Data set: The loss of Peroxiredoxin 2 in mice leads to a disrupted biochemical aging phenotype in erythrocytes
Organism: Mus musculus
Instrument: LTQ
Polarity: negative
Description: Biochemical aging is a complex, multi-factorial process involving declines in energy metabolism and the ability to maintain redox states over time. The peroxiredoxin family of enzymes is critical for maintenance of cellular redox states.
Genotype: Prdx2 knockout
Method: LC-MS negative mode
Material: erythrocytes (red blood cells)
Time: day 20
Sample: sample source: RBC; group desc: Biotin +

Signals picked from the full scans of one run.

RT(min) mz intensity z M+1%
6.45 472.0 1.1e3 - -
6.45 370.8 1.0e3 - -
6.46 258.9 1.2e4 - -
6.46 315.8 4.5e3 - -
6.46 266.5 2.3e3 - -
6.46 310.5 1.5e3 - -
6.46 467.7 1.3e3 - -
6.46 321.5 1.2e3 - -
6.46 353.8 1.2e3 - -
6.46 335.5 1.1e3 - -
6.47 144.4 8.3e3 - -
6.47 412.3 1.7e3 - -
6.47 488.7 1.5e3 - -
6.47 397.4 1.1e3 - -
6.47 410.8 1.1e3 - -
6.47 537.5 9.7e2 - -
6.47 423.4 9.7e2 - -
6.48 207.2 2.2e3 - -
6.48 262.2 1.4e3 - -
6.48 348.5 1.3e3 - -
6.48 386.7 1.2e3 - -
6.48 499.4 1.2e3 - -
6.48 652.2 1.1e3 - -
6.48 288.3 1.1e3 - -
6.48 459.3 1.0e3 - -
6.48 374.4 1.0e3 - -
6.48 452.8 1.0e3 - -
6.48 258.3 2.0e3 - -
6.48 550.8 1.6e3 - -
6.48 491.5 1.5e3 - -
6.48 489.8 1.3e3 - -
6.48 500.5 1.2e3 - -
6.48 438.7 1.1e3 - -
6.48 432.6 9.9e2 - -
6.49 250.3 3.5e3 - -
6.49 363.4 2.5e3 - -
6.49 353.0 1.0e3 - -
6.49 516.4 9.8e2 - -
6.50 640.5 1.0e3 - -
6.50 394.8 9.8e2 - -
6.50 301.2 3.7e3 - -
6.50 280.4 2.1e3 - -
6.50 406.6 1.6e3 - -
6.50 340.6 1.2e3 - -
6.50 442.8 1.1e3 - -
6.50 428.2 1.1e3 - -
6.51 476.4 1.2e3 - -
6.52 287.3 3.0e3 - -
6.52 350.4 1.8e3 - -
6.52 554.4 1.4e3 - -
6.52 518.7 1.3e3 - -
6.52 268.3 1.2e3 - -
6.53 304.3 1.4e3 - -
6.53 493.8 9.6e2 - -
6.53 338.5 1.9e3 - -
6.53 437.9 1.6e3 - -
6.53 389.3 1.2e3 - -
6.53 485.0 1.2e3 1 33
6.53 352.3 1.1e3 - -
6.53 424.4 1.1e3 - -
6.54 365.3 1.7e3 - -
6.54 378.5 1.2e3 - -
6.54 673.9 1.1e3 - -
6.55 274.1 3.1e3 - -
6.55 248.2 1.6e3 - -
6.55 322.8 1.5e3 - -
6.55 404.4 1.1e3 - -
6.56 309.1 1.5e3 - -
6.56 302.1 1.3e3 - -
6.57 452.9 1.1e3 - -
6.58 300.2 5.1e3 - -
6.58 226.2 2.7e3 - -
6.58 258.2 1.5e3 - -
6.59 237.1 1.5e3 - -
6.59 224.1 1.3e3 - -
6.59 296.3 1.2e3 - -
6.59 326.5 1.1e3 - -
6.60 104.2 1.3e4 - -
6.60 127.2 7.3e3 - -
6.60 246.0 6.9e3 - -
6.60 100.3 6.8e3 - -
6.60 274.8 4.2e3 - -
6.60 178.2 4.1e3 - -
6.60 315.7 3.6e3 - -
6.60 338.3 2.9e3 - -
6.60 247.0 2.7e3 - -
6.60 303.1 2.3e3 - -
6.60 110.2 1.8e3 - -
6.60 235.1 1.7e3 - -
6.60 275.7 1.4e3 - -
6.60 325.0 1.2e3 - -
6.61 313.0 1.4e3 - -
6.61 264.3 1.8e3 - -
6.61 261.1 1.6e3 - -
6.61 328.5 1.5e3 - -
6.62 288.1 1.3e3 - -
6.63 351.2 3.1e3 - -
6.63 350.6 1.8e3 - -
6.63 202.2 1.7e3 - -
6.64 244.3 2.9e3 - -
